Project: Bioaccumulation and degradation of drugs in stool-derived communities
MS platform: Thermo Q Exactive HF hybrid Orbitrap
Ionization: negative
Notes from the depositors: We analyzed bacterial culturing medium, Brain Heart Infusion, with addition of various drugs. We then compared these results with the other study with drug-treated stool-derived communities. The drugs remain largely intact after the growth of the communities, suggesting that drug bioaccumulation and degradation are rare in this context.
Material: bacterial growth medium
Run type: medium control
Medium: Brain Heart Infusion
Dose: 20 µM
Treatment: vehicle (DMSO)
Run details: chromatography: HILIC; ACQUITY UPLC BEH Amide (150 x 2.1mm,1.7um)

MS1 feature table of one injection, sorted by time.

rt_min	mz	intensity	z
0.88	253.083	4.5e5	-
0.88	89.004	1.7e5	-
0.88	105.016	1.6e5	-
0.88	567.247	1.6e5	-
0.88	297.109	1.6e5	-
0.89	241.083	1.4e6	1
0.89	318.110	8.5e5	1
0.89	182.045	5.7e5	-
0.89	355.076	3.4e5	-
0.89	75.008	2.5e5	-
0.89	432.181	1.8e5	-
0.89	242.093	1.5e5	-
0.89	272.104	1.0e6	1
0.89	169.061	9.4e5	-
0.89	169.014	1.7e5	-
0.90	341.044	8.6e5	-
0.90	279.057	3.1e5	-
0.90	539.213	1.9e5	-
0.90	154.033	1.6e5	-
0.90	278.109	1.3e5	-
0.91	468.247	1.1e6	1
0.91	277.060	8.2e5	-
0.91	483.212	7.6e5	1
0.91	194.996	6.5e5	-
0.91	514.231	4.6e5	1
0.91	127.039	3.7e5	-
0.91	181.061	2.5e5	-
0.91	168.066	2.5e5	-
0.91	502.231	2.4e5	-
0.91	308.081	2.1e5	-
0.91	386.194	1.6e5	-
0.91	219.068	1.4e5	-
0.91	117.928	1.3e5	-
0.91	92.006	1.3e5	-
0.91	275.104	1.3e6	-
0.91	260.104	1.3e6	1
0.91	309.109	1.2e6	1
0.91	505.230	1.0e6	1
0.91	482.262	1.0e6	1
0.91	286.141	1.0e6	1
